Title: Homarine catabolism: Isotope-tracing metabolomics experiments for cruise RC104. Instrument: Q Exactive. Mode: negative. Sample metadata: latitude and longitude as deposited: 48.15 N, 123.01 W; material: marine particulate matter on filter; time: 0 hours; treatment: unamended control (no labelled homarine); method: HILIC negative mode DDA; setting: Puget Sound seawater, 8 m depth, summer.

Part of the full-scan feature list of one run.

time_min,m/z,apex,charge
22.73,61.0025,1.9e4,-
22.73,227.0573,1.3e4,-
22.73,282.8974,1.3e4,-
22.76,184.0066,1.8e4,-
22.76,202.9399,1.3e4,-
22.76,107.0601,1.3e4,-
22.78,118.0078,3.8e4,-
22.78,105.9347,1.4e4,-
22.80,164.0568,2.0e4,-
22.80,131.0432,1.8e4,-
22.80,170.0562,1.7e4,-
22.80,112.9980,1.6e4,-
22.80,156.9074,1.2e4,-
22.80,174.0413,1.2e4,-
22.82,139.0613,1.7e4,-
22.82,123.0663,1.5e4,-
22.82,124.0585,1.5e4,-
22.82,117.0908,1.4e4,-
22.85,212.0169,3.6e4,-
22.85,208.9492,3.6e4,-
22.85,157.0860,1.3e4,-
22.87,224.9347,1.9e4,-
22.87,208.9406,1.6e4,-
22.87,232.9644,1.5e4,-
22.87,274.9444,1.4e4,-
22.87,136.9783,1.2e4,-
22.87,288.9579,1.2e4,-
22.89,211.9117,2.2e4,-
22.89,61.0205,1.4e4,-
22.91,61.0171,6.3e4,-
22.91,92.9660,1.7e4,-
22.93,193.9724,2.2e4,-
22.93,263.9115,2.0e4,-
22.93,176.0650,1.7e4,-
22.93,134.9847,1.5e4,-
22.93,265.9096,1.4e4,-
22.93,166.9513,1.4e4,-
22.96,196.0719,1.4e4,-
22.98,212.2367,1.6e4,-
22.98,243.0997,1.5e4,-
22.98,231.0881,1.4e4,-
22.98,164.0567,1.2e4,-
23.00,61.0361,3.5e4,-
23.00,66.0166,1.6e4,-
23.00,149.0709,1.5e4,-
23.00,199.1696,1.4e4,-
23.00,174.9646,1.4e4,-
23.00,119.0432,1.3e4,-
23.00,158.0543,1.2e4,-
23.02,61.0167,5.9e4,-
23.02,172.9694,2.1e4,-
23.04,61.1150,9.1e4,-
23.04,116.0191,1.6e4,-
23.04,212.1233,1.4e4,-
23.06,152.9825,5.9e4,-
23.06,61.0025,1.4e4,-
23.08,114.0548,1.8e4,-
23.08,61.0043,1.5e4,-
23.08,143.9145,1.5e4,-
23.08,143.0702,1.4e4,-
23.10,94.9629,4.4e4,-
23.10,61.9980,2.9e4,-
23.10,261.9129,2.5e4,-
23.10,229.0839,1.8e4,-
23.10,112.0584,1.5e4,-
23.10,262.9118,1.4e4,-
23.15,61.0168,7.1e4,-
23.15,248.9650,2.2e4,-
23.15,215.0929,1.6e4,-
23.15,211.0619,1.3e4,-
23.17,126.0548,1.3e4,-
23.19,208.9492,3.7e4,-
23.19,250.9218,2.4e4,-
23.19,109.0143,2.1e4,-
23.19,211.0730,1.9e4,-
23.21,241.9228,2.9e4,-
23.21,147.0189,2.2e4,-
23.21,157.0108,1.7e4,-
23.21,122.0541,1.7e4,-
23.21,93.0000,1.7e4,-
23.21,108.0320,1.6e4,-
23.21,123.6923,1.3e4,-
23.23,192.9717,6.8e4,-
23.23,169.0510,3.3e4,-
23.23,200.0934,2.8e4,-
23.23,135.9815,2.4e4,-
23.23,107.0112,1.8e4,-
23.23,151.0251,1.6e4,-
23.23,338.8959,1.4e4,-
23.28,228.0694,2.7e4,-
23.32,98.9655,6.3e4,-
23.32,264.9426,2.0e4,-
23.32,274.9088,2.0e4,-
23.32,258.9439,1.9e4,-
23.34,61.0363,6.3e4,-
23.34,116.9273,5.8e4,-
23.34,61.0257,2.2e4,-
23.34,190.9179,2.1e4,-
23.34,61.0033,1.5e4,-
23.36,100.0027,9.3e4,-
23.36,270.0655,2.1e4,-
23.36,179.0931,1.7e4,-
23.38,109.0758,3.2e4,-
23.38,134.9599,2.9e4,-
23.39,61.0361,5.9e4,-
23.39,143.0450,5.4e4,-
23.39,156.0404,5.1e4,-
23.39,106.0478,3.2e4,-
23.39,210.0778,3.1e4,-
23.39,199.0729,2.7e4,-
23.39,160.0700,2.1e4,-
23.39,255.0998,2.0e4,-
23.39,163.0696,2.0e4,-
23.39,147.0382,1.7e4,-
23.41,288.9578,1.6e4,-
23.44,80.0111,2.2e4,-
23.46,230.1042,2.8e4,-
23.46,87.0268,2.1e4,-
23.48,151.0332,2.7e4,-
23.48,167.0646,2.1e4,-
23.48,139.0330,2.0e4,-
23.48,283.6313,2.0e4,-
23.48,179.0646,1.9e4,-
23.50,99.9877,1.7e4,-
23.52,211.2789,3.9e4,-
23.52,211.0620,3.1e4,-
23.52,117.0292,3.1e4,-
23.52,124.0585,3.0e4,-
23.52,195.0879,2.9e4,-
23.52,110.0364,2.3e4,-
23.52,280.9052,2.3e4,-
23.52,61.0084,1.9e4,-
23.52,168.9601,1.5e4,-
23.54,156.0404,8.6e4,-
23.54,200.0934,3.0e4,-
23.54,212.0180,2.7e4,-
23.54,61.0021,2.0e4,-
23.54,215.0931,2.0e4,-
23.56,175.0252,2.9e4,-
23.56,120.0317,2.5e4,-
23.56,146.0236,2.2e4,-
23.56,124.9980,2.2e4,-
23.56,250.0943,2.0e4,-
23.56,218.1044,1.7e4,-
23.58,107.0367,4.4e4,-
23.58,93.0192,3.0e4,-
23.58,153.0772,2.9e4,-
23.60,157.0244,2.2e4,-
23.61,203.0931,5.0e4,-
23.61,214.9331,3.1e4,-
23.61,79.0163,2.2e4,-
23.61,196.0622,2.2e4,-
23.61,140.0534,1.8e4,-
23.63,229.0727,4.8e4,-
23.63,192.0884,3.7e4,-
23.63,241.0839,3.2e4,-
23.63,217.0836,2.9e4,-
23.66,119.0476,3.5e4,-
23.66,240.0888,2.3e4,-
23.66,338.8955,1.8e4,-
23.67,212.1316,2.9e4,-
23.67,147.0382,2.1e4,-
23.70,83.9928,6.8e4,-
23.70,89.9796,3.9e4,-
23.70,102.9875,2.5e4,-
23.70,123.6931,1.7e4,-
23.71,238.9482,5.5e4,-
23.71,280.9052,3.9e4,-
23.73,304.9202,3.3e4,-
23.73,256.9108,3.0e4,-
23.73,211.0831,2.7e4,-
23.75,117.0292,4.1e4,-
23.75,247.9117,3.3e4,-
23.75,131.0239,2.2e4,-
23.77,131.9903,4.2e4,-
23.77,130.0498,4.0e4,-
23.77,188.0651,3.9e4,-
23.77,202.0616,3.8e4,-
23.77,194.0676,3.6e4,-
23.77,119.0432,3.5e4,-
23.77,149.0710,3.3e4,-
23.77,126.0548,3.3e4,-
23.77,186.0665,3.1e4,-
23.77,262.0944,2.8e4,-
23.77,196.0357,2.6e4,-
23.77,121.0143,2.5e4,-
23.77,162.0492,1.8e4,-
23.78,151.0137,4.2e4,-
23.78,148.0618,3.8e4,-
23.78,259.0947,2.9e4,-
23.81,292.9052,3.8e4,-
23.81,183.0668,3.5e4,-
23.81,228.0695,3.3e4,-
23.81,300.8935,3.1e4,-
23.81,155.0353,2.9e4,-
23.81,184.0355,2.6e4,-
23.81,146.0236,2.3e4,-
23.81,150.0492,2.2e4,-
23.83,214.0726,6.0e4,-
23.83,191.0931,5.8e4,-
23.83,145.0396,4.8e4,-
23.83,169.0510,4.4e4,-
23.83,145.0144,3.1e4,-
23.83,229.0839,3.0e4,-
23.83,132.0304,2.8e4,-
23.85,122.0711,5.0e4,-
23.85,185.0825,4.2e4,-
23.85,82.0159,4.2e4,-
23.85,95.0318,3.9e4,-
23.85,204.0771,3.0e4,-
23.85,135.0426,2.8e4,-
23.85,139.0331,2.6e4,-
23.86,235.0832,7.1e4,-
23.86,132.0290,5.4e4,-
23.86,211.2792,4.3e4,-
23.86,237.0625,3.0e4,-
23.86,216.0522,2.9e4,-
23.86,128.0089,2.7e4,-
23.88,157.1224,5.7e4,-
23.88,84.0441,5.2e4,-
23.88,174.0412,5.0e4,-
23.88,76.9687,4.6e4,-
23.88,123.0664,4.5e4,-
23.88,151.0695,4.0e4,-
23.88,129.0909,4.0e4,-
23.88,156.0556,3.9e4,-
23.88,158.0714,3.6e4,-
23.88,234.0628,3.6e4,-
23.88,149.0822,3.2e4,-
23.88,143.0703,2.4e4,-
23.89,108.0077,4.2e4,-
23.89,200.0935,4.0e4,-
23.89,161.0539,3.2e4,-
23.91,106.0159,7.5e4,-
23.91,131.0448,5.3e4,-
23.91,117.0291,4.5e4,-
23.91,248.0786,4.1e4,-
23.91,84.0208,4.0e4,-
23.91,142.0498,3.9e4,-
23.91,167.0646,3.2e4,-
23.93,114.9851,8.7e4,-
23.93,146.0542,5.3e4,-
23.93,61.0358,4.9e4,-
23.93,70.0285,3.0e4,-
23.93,364.8729,2.8e4,-
23.95,173.0824,6.9e4,-
23.95,110.0364,5.0e4,-
23.95,112.9843,4.5e4,-
23.95,230.1043,3.5e4,-
23.95,140.0535,3.2e4,-
23.96,119.0351,6.9e4,-
23.96,111.0380,4.3e4,-
23.98,61.0020,6.1e4,-
23.98,236.0784,5.0e4,-
23.98,107.0602,4.4e4,-
23.98,121.0143,3.9e4,-
23.98,119.0477,3.8e4,-
24.00,200.9566,6.7e4,-
24.00,107.0367,5.8e4,-
24.00,61.0143,5.1e4,-
24.02,99.0071,6.2e4,-
24.02,153.0489,5.5e4,-
24.02,176.0650,5.0e4,-
24.02,124.0222,4.1e4,-
24.02,654.7826,3.9e4,-
24.03,139.0614,7.7e4,-
24.03,106.0157,7.7e4,-
24.03,92.0492,7.3e4,-
24.03,179.0453,6.3e4,-
24.03,100.0220,5.1e4,-
24.03,195.0880,4.8e4,-
24.05,164.0819,8.6e4,-
24.05,215.0569,5.4e4,-
24.05,225.0623,4.6e4,-
24.05,165.0489,4.2e4,-
24.05,136.9981,3.8e4,-
24.07,169.0245,5.4e4,-
24.07,220.9501,4.7e4,-
24.07,262.0943,4.4e4,-
24.07,211.0621,3.8e4,-
24.08,174.0776,5.0e4,-
24.08,181.0610,4.4e4,-
24.10,196.9349,9.0e4,-
24.10,160.0619,8.6e4,-
24.10,151.0251,8.5e4,-
24.10,174.0298,8.5e4,-
24.10,147.0553,7.6e4,-
24.10,198.0513,7.1e4,-
24.10,162.0775,6.3e4,-
24.10,176.0820,6.1e4,-
24.10,131.0448,5.7e4,-
24.11,120.9711,9.0e4,-
24.11,219.0517,7.5e4,-
24.11,108.0384,7.1e4,-
24.11,120.0272,5.4e4,-
24.11,164.0567,5.4e4,-
24.11,161.0823,5.3e4,-
24.11,485.8533,3.9e4,-
24.13,159.0401,8.5e4,-
24.13,96.0442,8.4e4,-
24.13,244.0836,8.1e4,-
24.13,61.9981,7.1e4,-
24.13,250.0943,5.5e4,-
24.13,184.0620,5.2e4,-
24.14,107.0112,7.8e4,-
24.14,160.9532,6.5e4,-
24.16,199.0619,7.8e4,-
24.16,144.0192,7.6e4,-
24.16,185.0460,7.0e4,-
24.16,210.0514,6.1e4,-
24.16,142.0134,5.5e4,-
24.18,83.0318,7.8e4,-
24.18,228.0886,7.1e4,-
24.18,165.0659,6.3e4,-
24.19,206.0565,8.4e4,-
24.19,208.0721,8.3e4,-
24.19,146.0461,5.2e4,-
24.21,153.0659,9.3e4,-
24.21,95.0602,8.6e4,-
24.21,215.0093,8.3e4,-
24.21,547.8278,6.2e4,-
24.21,84.0208,5.7e4,-
24.21,136.0393,5.0e4,-
24.22,114.0296,8.7e4,-
24.22,197.0673,8.6e4,-
24.22,390.3719,8.2e4,-
24.22,122.0428,8.0e4,-
24.22,117.0446,7.6e4,-
24.22,109.0224,6.4e4,-
24.22,167.0646,5.5e4,-
24.22,270.9166,5.0e4,-
24.24,204.0884,7.7e4,-
24.24,214.0728,6.9e4,-
24.24,156.0291,5.3e4,-
24.24,261.9175,5.1e4,-
24.26,131.0448,6.3e4,-
24.28,205.1592,6.2e4,-
24.28,230.0679,6.2e4,-
24.30,125.0708,8.7e4,-
24.30,133.0589,7.4e4,-
24.30,87.0268,6.4e4,-
24.30,206.9367,6.0e4,-
24.31,163.0252,9.0e4,-
24.31,103.0024,8.6e4,-
24.31,144.0192,7.9e4,-
24.31,147.0190,7.5e4,-
24.31,233.0676,7.1e4,-
24.31,337.8871,6.7e4,-
24.31,496.8351,5.8e4,-
24.31,310.9349,5.3e4,-
24.32,158.0462,6.9e4,-
24.32,196.0357,6.4e4,-
24.34,153.0407,9.2e4,-
24.34,193.0361,8.4e4,-
24.34,143.0352,7.7e4,-
24.34,178.0250,7.4e4,-
24.34,273.9252,6.7e4,-
24.34,112.9843,6.2e4,-
24.34,186.0512,6.2e4,-
24.34,115.0289,5.5e4,-
24.36,112.0266,7.7e4,-
24.36,186.0777,6.9e4,-
24.38,251.9191,8.5e4,-
24.38,160.9533,7.2e4,-
24.40,89.0231,9.2e4,-
24.40,108.0384,6.9e4,-
24.40,142.0135,6.3e4,-
24.41,244.0836,7.1e4,-
24.41,500.8151,6.2e4,-
24.44,258.9091,9.5e4,-
24.44,231.9422,9.1e4,-
24.44,496.3360,8.7e4,-
24.44,115.0388,8.0e4,-
24.44,97.0112,7.4e4,-
24.44,455.8474,5.3e4,-
24.47,315.4013,8.8e4,-
24.47,508.8470,7.9e4,-
24.49,109.0224,8.1e4,-
24.49,99.0075,7.4e4,-
24.49,732.0920,6.2e4,-
24.50,96.0271,8.7e4,-
24.50,160.0620,7.1e4,-
24.50,179.0453,6.7e4,-
24.51,125.9794,8.6e4,-
24.53,261.9176,8.7e4,-
24.53,151.0252,7.7e4,-
24.53,233.0677,7.1e4,-
24.54,395.3713,8.6e4,-
24.54,98.0428,7.7e4,-
24.55,248.9271,9.3e4,-
24.55,122.0429,8.4e4,-
24.57,96.0442,9.4e4,-
24.57,107.0367,7.5e4,-
24.59,416.8991,8.7e4,-
24.59,458.8581,7.3e4,-
24.60,633.2947,9.4e4,-
24.60,199.0619,7.8e4,-
24.60,112.9843,7.7e4,-
24.62,87.0267,7.6e4,-
24.64,789.4033,8.7e4,-
